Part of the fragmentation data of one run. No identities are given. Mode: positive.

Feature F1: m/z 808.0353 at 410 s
strong (>30%): 184.0738 625.5159 749.5072 786.5983 787.6022
medium (5-30%): 146.9821 603.5303 788.6068

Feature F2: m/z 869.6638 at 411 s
strong (>30%): 786.6019 811.6025
medium (5-30%): 184.0735 782.6017
weak (<5%): 810.5826 810.6129

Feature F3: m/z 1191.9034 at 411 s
strong (>30%): 786.5997 787.6052 809.5866 810.5955 1191.8865
medium (5-30%): 184.0746 774.6068 788.6086 808.5821 811.6154

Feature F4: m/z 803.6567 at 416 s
strong (>30%): 803.6487
medium (5-30%): 184.0733 745.5955
weak (<5%): 185.0773 413.2677 437.3122 604.5396 744.5465 744.5806 793.6277

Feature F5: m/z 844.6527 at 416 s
strong (>30%): 786.5989
medium (5-30%): 184.0735 788.6066
weak (<5%): 785.5433

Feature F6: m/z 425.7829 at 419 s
strong (>30%): 345.2107 425.7867
weak (<5%): 86.0973 323.2414

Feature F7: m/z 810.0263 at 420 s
strong (>30%): 184.0726
medium (5-30%): 784.5903 785.5955
weak (<5%): 725.5025 750.5297 784.5646 785.5638

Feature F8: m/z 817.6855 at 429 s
strong (>30%): 817.6785
medium (5-30%): 184.0738 759.6373
weak (<5%): 465.3453 789.6237 790.6176 799.6710 811.5934

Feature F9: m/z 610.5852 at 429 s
strong (>30%): 575.4933 610.5845
medium (5-30%): 59.0638 311.2607 312.2623 338.2748 339.2795 593.5094
weak (<5%): 313.2600 337.2751

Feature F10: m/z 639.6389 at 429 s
strong (>30%): 88.1132 639.6430
medium (5-30%): 534.5206 552.5338 622.3097
weak (<5%): 264.2676 509.1702 510.1978 534.5343 621.5897

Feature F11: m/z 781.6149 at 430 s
strong (>30%): 781.6105
medium (5-30%): 598.5538 640.5685 722.5452
weak (<5%): 184.0728 638.5676 639.5652 731.4885 774.5374 779.1312

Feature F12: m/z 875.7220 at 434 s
strong (>30%): 788.6145
medium (5-30%): 184.0735
weak (<5%): 817.6414

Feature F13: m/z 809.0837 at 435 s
strong (>30%): 184.0726 625.5709 749.5641 750.5667
medium (5-30%): 580.5362 624.5689 626.5745 748.5602 784.6187 785.6501

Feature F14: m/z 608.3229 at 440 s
strong (>30%): 573.4876 608.3247
medium (5-30%): 261.2222 313.2744 335.2584 591.4954
weak (<5%): 243.2104 280.1185 281.1213 337.2742

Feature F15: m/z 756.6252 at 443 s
strong (>30%): 576.5716 738.6246
medium (5-30%): 236.2373 363.2909 364.2945 365.2957 558.5607 594.5844 615.5697
weak (<5%): 393.2995

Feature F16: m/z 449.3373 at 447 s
strong (>30%): 59.0638 449.3392
medium (5-30%): 419.3114

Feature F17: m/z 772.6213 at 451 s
strong (>30%): 772.6167
medium (5-30%): 184.0727 631.5677

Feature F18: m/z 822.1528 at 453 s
strong (>30%): 184.0733 639.5853 762.5779 763.5774
medium (5-30%): 638.5856 809.6364 822.1501

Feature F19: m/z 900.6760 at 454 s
strong (>30%): 813.6830 900.6694
medium (5-30%): 184.0726

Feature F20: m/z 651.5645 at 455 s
strong (>30%): 651.5678
medium (5-30%): 59.0638
weak (<5%): 261.1101 621.4429 633.6082 634.6130

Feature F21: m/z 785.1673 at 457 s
strong (>30%): 184.0752
medium (5-30%): 123.0888 760.5826

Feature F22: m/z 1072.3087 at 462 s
strong (>30%): 1072.3058
medium (5-30%): 355.0713 371.1013 429.0879 445.1210 1037.2731
weak (<5%): 281.0525 341.0165 503.1147 809.6401

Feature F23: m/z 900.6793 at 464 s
strong (>30%): 813.6823 900.6803
medium (5-30%): 184.0727
weak (<5%): 841.5952 842.6614

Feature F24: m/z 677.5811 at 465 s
strong (>30%): 677.5776
medium (5-30%): 59.0637 579.5337
weak (<5%): 309.2101 369.3609 380.2828 562.5251 617.1673 660.5432 660.6432

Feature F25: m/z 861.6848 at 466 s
strong (>30%): 861.6776
medium (5-30%): 678.6144 802.6086 803.6930
weak (<5%): 184.0727 764.5732 813.6774 823.6687 824.6662 835.6660

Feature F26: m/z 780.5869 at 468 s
strong (>30%): 780.5837
medium (5-30%): 361.2725 420.3232 639.5684
weak (<5%): 335.3283 484.2860 597.4886 601.5212 721.4724 745.6199

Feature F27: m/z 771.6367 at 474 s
strong (>30%): 630.6165 771.6320
medium (5-30%): 612.6066 753.6191
weak (<5%): 262.2570 392.3818 710.5755 753.6589

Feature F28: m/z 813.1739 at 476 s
strong (>30%): 184.0729 801.6814 802.6846
medium (5-30%): 764.5977 765.5920 813.1652
weak (<5%): 641.6012 795.6709

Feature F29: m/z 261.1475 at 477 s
strong (>30%): 98.9769 99.9799 159.0334
medium (5-30%): 139.9969 160.0289 160.0408 201.0288 201.0578 220.0996 244.1685

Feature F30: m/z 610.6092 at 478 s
strong (>30%): 575.5056
medium (5-30%): 59.0642 311.2945 313.2698 337.2819 369.3584 371.3613
weak (<5%): 311.2617 370.3710 593.4710

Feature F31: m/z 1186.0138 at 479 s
strong (>30%): 591.4915 617.5104 1186.0148
weak (<5%): 563.4409 564.4511 616.5756 643.5156 644.5341

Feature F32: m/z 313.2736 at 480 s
strong (>30%): 149.0232 313.2734
medium (5-30%): 91.0554 205.0865
weak (<5%): 57.0729 95.0872 102.1303 239.0709 239.2444 257.2490

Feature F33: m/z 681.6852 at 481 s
strong (>30%): 664.4548 681.6827
medium (5-30%): 59.0622 60.0849 88.1133 496.2589 552.3254 594.5725 608.3934 643.5309

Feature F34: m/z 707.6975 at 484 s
strong (>30%): 707.6969
medium (5-30%): 88.1131 602.5865 620.5966
weak (<5%): 262.2498 584.5731 590.5911 690.5809

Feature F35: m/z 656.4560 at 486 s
strong (>30%): 281.0065 309.0472 591.3729 621.3925 656.4539
medium (5-30%): 297.0098 549.3118 579.3392 621.4227 639.4261

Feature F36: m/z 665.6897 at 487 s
strong (>30%): 630.5535
medium (5-30%): 337.2752 338.2769 339.2875 340.2869 365.3007 366.3056 367.3217 368.3220 648.5665

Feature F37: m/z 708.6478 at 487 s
strong (>30%): 88.1147 691.4813 708.6519
medium (5-30%): 593.5019

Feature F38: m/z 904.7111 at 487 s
strong (>30%): 904.7123
medium (5-30%): 184.0734 817.7001
weak (<5%): 185.0759 815.6967 816.6987

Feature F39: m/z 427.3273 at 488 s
strong (>30%): 427.3275
medium (5-30%): 162.9493 222.0222 264.2734 418.3230
weak (<5%): 136.9304 180.9616 184.0788 185.1223 418.8208

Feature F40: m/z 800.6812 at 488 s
strong (>30%): 782.6765 800.6827
medium (5-30%): 264.2673 265.2734 602.6031 619.6167 620.6263 638.6472
weak (<5%): 392.2892 618.6226

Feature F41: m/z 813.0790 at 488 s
strong (>30%): 184.0715

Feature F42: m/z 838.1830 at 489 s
strong (>30%): 654.6158 655.6191 778.6077 779.6121
medium (5-30%): 838.1811

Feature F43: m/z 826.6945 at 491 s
strong (>30%): 815.6970
medium (5-30%): 184.0729 654.6005 778.6024 816.6981
weak (<5%): 601.5208 654.6238 808.6877 809.6127 809.6468

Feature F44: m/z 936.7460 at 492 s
strong (>30%): 851.6786 878.6976
medium (5-30%): 835.6539 837.6870 838.6917
weak (<5%): 184.0733 575.4997 792.5945 876.6921

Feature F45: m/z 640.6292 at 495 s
strong (>30%): 605.5433 640.6210
medium (5-30%): 622.6127
weak (<5%): 250.1789 282.2808 339.2902 340.2943 341.2990 604.5998 623.5511

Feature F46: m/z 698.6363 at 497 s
strong (>30%): 88.1135 369.3517
medium (5-30%): 370.3574 371.3571 591.3699 639.1460 663.5624 663.5925 681.4898 681.5433

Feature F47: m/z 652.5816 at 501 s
strong (>30%): 617.5488 634.6324 652.5763
medium (5-30%): 264.2670 339.2900 353.3085 616.5871 616.6333
weak (<5%): 355.3333 635.5527

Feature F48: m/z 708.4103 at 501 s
strong (>30%): 708.4136
medium (5-30%): 88.1133 593.5106 667.2145 667.2460 691.4987
weak (<5%): 413.2589 667.2619 690.5359 691.4505

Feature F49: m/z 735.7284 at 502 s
strong (>30%): 735.7328
medium (5-30%): 88.1131 630.6236 648.6226
weak (<5%): 102.1290 370.3577 612.6091 616.4600 618.6137 718.7145

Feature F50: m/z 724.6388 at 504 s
strong (>30%): 88.1138 724.6465
medium (5-30%): 102.1286 370.3553 604.6071 605.5582 605.6076 664.4663
weak (<5%): 369.3510 661.5197

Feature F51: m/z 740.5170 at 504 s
strong (>30%): 282.2821 361.2747 467.3711 704.5610 740.5235
medium (5-30%): 59.0645 283.2791 350.3446 551.5024 722.5095

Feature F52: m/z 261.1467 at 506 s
strong (>30%): 98.9761 99.9804 140.0024 141.0056 158.9989 159.0309 160.0431
medium (5-30%): 160.0011 200.9767 201.0591

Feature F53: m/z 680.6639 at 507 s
strong (>30%): 680.6650
medium (5-30%): 59.0636 381.2994 383.3163 407.3181 463.3795 519.4407 547.4682 575.5044 663.4517

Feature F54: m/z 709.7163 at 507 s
strong (>30%): 88.1138 709.7172
medium (5-30%): 604.6027 622.6102
weak (<5%): 264.2696 586.5945

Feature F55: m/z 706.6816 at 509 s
strong (>30%): 706.6755
medium (5-30%): 59.0630 409.3296 489.3914 545.4452
weak (<5%): 463.3739 517.4225 519.4304 605.6169 689.5895

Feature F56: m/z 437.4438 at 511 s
strong (>30%): 88.1133 437.4455
medium (5-30%): 149.0207 150.0310 350.2246 350.3409 392.2937
weak (<5%): 102.1310 113.1359 420.3946

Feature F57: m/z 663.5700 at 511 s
strong (>30%): 369.3523 663.5660
medium (5-30%): 277.2182 295.2277 495.2697 551.3287 562.3983 576.4199 607.3979 645.6328

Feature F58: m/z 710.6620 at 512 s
strong (>30%): 88.1124 623.6096 675.5903
medium (5-30%): 59.0620 89.1152 605.6051 628.5897
weak (<5%): 60.0817 661.5569 675.5485

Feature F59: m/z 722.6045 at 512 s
strong (>30%): 369.3514 722.6042
medium (5-30%): 319.2260 687.5645
weak (<5%): 301.2177 705.5082

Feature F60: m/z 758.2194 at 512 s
strong (>30%): 758.2192
medium (5-30%): 281.0516 341.0174 355.0700 415.0362 429.0891 503.1067
weak (<5%): 147.0655 207.0315 221.0841

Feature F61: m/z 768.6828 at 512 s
strong (>30%): 768.6868
medium (5-30%): 88.1132
weak (<5%): 282.2780 308.2962 389.3038 389.3223 579.5406 627.5269 640.4994 686.5845

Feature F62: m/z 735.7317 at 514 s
strong (>30%): 735.7329
medium (5-30%): 88.1137 630.6160 648.6279
weak (<5%): 262.2518 612.6091 618.6185 636.6330

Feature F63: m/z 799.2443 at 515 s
strong (>30%): 391.2803 392.2847 799.2469
medium (5-30%): 59.0629 149.0253
weak (<5%): 167.0329 184.0722 279.1560 521.4637 781.6703

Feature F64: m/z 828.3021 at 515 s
strong (>30%): 577.5160 648.6570 768.5881 810.7106 811.6383 828.2911
medium (5-30%): 646.4505 646.6475 647.6550 768.5616

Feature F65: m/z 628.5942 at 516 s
strong (>30%): 593.5513 628.5927
medium (5-30%): 327.2905 341.3079 411.3470
weak (<5%): 313.2718 355.3225 383.3086 439.3784 467.4026

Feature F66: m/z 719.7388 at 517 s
strong (>30%): 719.7368
medium (5-30%): 88.1135 369.3533 370.3562 575.4407 618.6163 632.6358 702.5593
weak (<5%): 339.2973 607.4719

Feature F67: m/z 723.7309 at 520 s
strong (>30%): 88.1141 723.7347
medium (5-30%): 369.3539 370.3571 618.6174 636.6306
weak (<5%): 264.2707 600.6074

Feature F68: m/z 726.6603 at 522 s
strong (>30%): 726.6550
medium (5-30%): 88.1133
weak (<5%): 310.3069 357.2010 369.3530 370.3565 371.3587 467.4192 495.4439 658.6140

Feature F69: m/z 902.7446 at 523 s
strong (>30%): 902.7401
medium (5-30%): 575.5023 605.4751 629.4762 885.7123
weak (<5%): 293.2093 577.5173 603.4592 631.4873 867.7016

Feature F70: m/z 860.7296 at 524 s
strong (>30%): 825.6963 860.7275
medium (5-30%): 549.4904 569.4591 597.4867
weak (<5%): 259.2070 543.4423 547.4773 571.4758 807.6767

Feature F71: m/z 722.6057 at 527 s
strong (>30%): 369.3503 705.4948 722.6149
medium (5-30%): 102.1279 370.3582 579.3593 581.5441 607.5679 635.5359 687.5748

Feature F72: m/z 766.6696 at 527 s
strong (>30%): 766.6719
medium (5-30%): 88.1136
weak (<5%): 102.1293 308.2953 361.2737 684.6304

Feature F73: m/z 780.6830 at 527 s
strong (>30%): 780.6746
medium (5-30%): 102.1292 745.6185
weak (<5%): 88.1134 223.0456 474.3290 475.3276 721.4652 727.6061 763.6201

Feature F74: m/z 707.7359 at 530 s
strong (>30%): 690.7178 707.7355
medium (5-30%): 88.1132 524.4611 524.4859 608.6364 620.6316 647.5693 667.2269 672.5936

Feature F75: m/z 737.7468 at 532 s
strong (>30%): 88.1139 632.6334 737.7470
medium (5-30%): 264.2682 650.6426
weak (<5%): 614.6205

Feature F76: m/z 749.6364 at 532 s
strong (>30%): 632.6334 650.6392
medium (5-30%): 264.2690 614.6201
weak (<5%): 433.3571

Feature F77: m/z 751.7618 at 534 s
strong (>30%): 102.1292 751.7637
medium (5-30%): 632.6339 634.6397 650.6430
weak (<5%): 88.1136 264.2690 633.6354 652.6485

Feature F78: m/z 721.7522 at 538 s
strong (>30%): 721.7515
medium (5-30%): 88.1139 634.6438
weak (<5%): 59.0635 369.3547 370.3560 451.2166 580.5435 686.6131

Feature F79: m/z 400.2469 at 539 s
strong (>30%): 88.1135
medium (5-30%): 271.1521 383.2774

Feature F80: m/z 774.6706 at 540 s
strong (>30%): 774.6756
medium (5-30%): 88.1144
weak (<5%): 184.0708 549.4843 549.5018 575.5065 688.6609 689.5569 756.5504 757.6150

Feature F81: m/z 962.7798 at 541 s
strong (>30%): 601.5181 927.7382
medium (5-30%): 599.5035 623.5031 625.5158 647.5004
weak (<5%): 645.4888 671.5026 909.7299 944.7557

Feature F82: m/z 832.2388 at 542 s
strong (>30%): 832.2345
medium (5-30%): 281.0481 355.0689
weak (<5%): 221.0855 341.0160 415.0371 429.0854 503.1094 577.1247 772.6036

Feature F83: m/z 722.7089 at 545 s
strong (>30%): 722.7106
medium (5-30%): 59.0631 423.3457 425.3603 449.3624 463.3755 561.4955 575.5022 589.5209 705.6121

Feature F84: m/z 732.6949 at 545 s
strong (>30%): 732.6985
medium (5-30%): 88.1140 369.3521 370.3529 371.3569 697.5827
weak (<5%): 184.0744 547.3314 646.6460 715.6224

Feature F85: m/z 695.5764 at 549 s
strong (>30%): 369.3506 580.5384 695.5809
medium (5-30%): 327.2452
weak (<5%): 309.2376

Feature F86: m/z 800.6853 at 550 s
strong (>30%): 800.6879
medium (5-30%): 88.1123 391.2844 392.2902 393.2891 715.5731 740.6288 782.7166
weak (<5%): 149.0218 503.4000

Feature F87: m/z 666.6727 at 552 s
strong (>30%): 648.6632 666.6674
medium (5-30%): 369.3502 370.3531 371.3567
weak (<5%): 284.2978 382.4065 640.6251 649.5565 649.5858

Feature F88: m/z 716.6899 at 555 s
strong (>30%): 716.6889
medium (5-30%): 59.0633
weak (<5%): 88.1128 370.3472 609.2652 699.5057

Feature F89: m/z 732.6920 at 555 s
strong (>30%): 732.7001
medium (5-30%): 88.1132 369.3535 697.5936
weak (<5%): 74.1012 184.0793 367.3404 370.3544 547.3338 672.5900

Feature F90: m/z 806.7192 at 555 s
strong (>30%): 575.5011 806.7149
medium (5-30%): 88.1133 549.4841 577.5145 702.6038
weak (<5%): 495.4399 521.4606 603.5335 789.6559

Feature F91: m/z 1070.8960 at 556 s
strong (>30%): 413.2641 680.6185 1070.8940
medium (5-30%): 663.4553

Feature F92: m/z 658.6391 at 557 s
strong (>30%): 640.6281 658.6479
medium (5-30%): 360.3523 369.3505

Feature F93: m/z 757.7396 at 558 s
strong (>30%): 757.7329
medium (5-30%): 100.1124
weak (<5%): 282.2746 337.2454 337.2606 338.2508 689.5883 697.5896 697.6158 739.6224

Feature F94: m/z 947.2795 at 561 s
strong (>30%): 947.2811
weak (<5%): 59.0634

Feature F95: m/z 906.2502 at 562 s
strong (>30%): 906.2592
medium (5-30%): 355.0704 429.0887
weak (<5%): 221.0847 281.0522 341.0182 603.5338 604.5360 870.7525 871.7670

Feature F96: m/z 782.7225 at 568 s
strong (>30%): 782.7177
medium (5-30%): 88.1133 551.5036
weak (<5%): 184.0737 521.4504 523.4760 723.5226 747.6144 747.6392 765.6368

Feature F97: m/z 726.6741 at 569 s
strong (>30%): 726.6711
medium (5-30%): 88.1133 467.4100 481.4254 509.4591
weak (<5%): 439.3741 453.3941 495.4474 537.4898 709.6343

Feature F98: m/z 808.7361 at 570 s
strong (>30%): 577.5211 808.7346
medium (5-30%): 88.1135 549.4875
weak (<5%): 521.4531 523.4729 551.4988 757.5880 773.6032 791.6650

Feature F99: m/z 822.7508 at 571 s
strong (>30%): 822.7456
medium (5-30%): 102.1286
weak (<5%): 542.4844 549.4935 566.4908 577.5115 745.6237 787.6497 787.6885 820.1176

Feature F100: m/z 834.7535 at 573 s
strong (>30%): 88.1134 834.7477
medium (5-30%): 575.5009 603.5314
weak (<5%): 521.4524 547.4711 549.4875 577.5157 817.6920

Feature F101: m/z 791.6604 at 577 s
strong (>30%): 492.4114 493.4244 494.4278 496.4430 518.4272 546.4589 574.4902 576.5049 602.5212 774.6674

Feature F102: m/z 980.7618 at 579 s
strong (>30%): 963.7248 980.7570
medium (5-30%): 291.2319 655.4908 822.6689 898.6965
weak (<5%): 281.0498 429.0917

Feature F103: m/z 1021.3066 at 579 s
strong (>30%): 1021.2984
medium (5-30%): 59.0618 821.6544
weak (<5%): 845.6602 871.6906 961.1439

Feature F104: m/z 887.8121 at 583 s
strong (>30%): 575.5025 576.5052 870.7248
medium (5-30%): 577.5171 578.5206 614.4830
weak (<5%): 88.1130

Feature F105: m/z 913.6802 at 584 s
strong (>30%): 601.5175 602.5220 896.7388
medium (5-30%): 88.1137 600.5038
weak (<5%): 599.5032 614.4856 616.5037

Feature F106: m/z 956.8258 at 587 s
strong (>30%): 874.6965 956.8175
medium (5-30%): 88.1138
weak (<5%): 871.6822 873.6970 898.6932 921.7894 939.7607

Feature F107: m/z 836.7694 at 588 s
strong (>30%): 88.1133 836.7635
medium (5-30%): 549.4846 577.5184
weak (<5%): 523.4719 551.5032 575.5016 605.5537 819.6996

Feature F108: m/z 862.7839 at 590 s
strong (>30%): 88.1135 862.7794
medium (5-30%): 549.4875 575.5029 577.5170 603.5342
weak (<5%): 589.4830 845.7217

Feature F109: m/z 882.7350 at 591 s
strong (>30%): 797.6611 882.7438
medium (5-30%): 577.5170 585.4816 865.7155
weak (<5%): 560.4786 561.4814 563.4985 599.4982 824.6755

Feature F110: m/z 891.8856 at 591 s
strong (>30%): 88.1132 891.8788
medium (5-30%): 89.1175 578.5207 592.4957 603.5268 604.5307 786.7818 823.6802 874.7581

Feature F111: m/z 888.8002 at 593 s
strong (>30%): 88.1137 888.7932
medium (5-30%): 575.5034 577.5193 601.5181 603.5324 871.7346
weak (<5%): 573.4893 589.4797 615.4925

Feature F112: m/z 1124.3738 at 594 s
strong (>30%): 1124.3754
medium (5-30%): 88.1135 1106.6006
weak (<5%): 849.7041 899.7035 923.7038 950.7344 951.7487 1080.6748 1107.7550

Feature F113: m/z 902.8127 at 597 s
strong (>30%): 902.8083
medium (5-30%): 102.1288
weak (<5%): 74.0986 88.1136 575.4968 599.4966 601.5206 603.5404 884.8300 885.6965

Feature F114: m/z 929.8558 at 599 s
strong (>30%): 102.1291
medium (5-30%): 103.1326 742.6102 771.6085 787.6016 912.7249
weak (<5%): 88.1136 603.5375 883.7354 894.6503

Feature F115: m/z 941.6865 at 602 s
strong (>30%): 88.1136 941.6909
medium (5-30%): 89.1166
weak (<5%): 630.5507 924.7654 938.8210

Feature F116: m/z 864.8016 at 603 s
strong (>30%): 88.1137 864.7926
medium (5-30%): 577.5181
weak (<5%): 549.4849 551.5020 605.5490

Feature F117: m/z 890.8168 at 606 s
strong (>30%): 88.1136 890.8121
medium (5-30%): 575.5039 577.5195 603.5358
weak (<5%): 873.7445

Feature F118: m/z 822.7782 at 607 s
strong (>30%): 522.4595 523.4678 524.4758 525.4792 548.4761 549.4794 576.5070 577.5103
medium (5-30%): 547.4724 551.4955

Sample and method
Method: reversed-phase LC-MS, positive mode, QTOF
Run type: pooled QC
Study: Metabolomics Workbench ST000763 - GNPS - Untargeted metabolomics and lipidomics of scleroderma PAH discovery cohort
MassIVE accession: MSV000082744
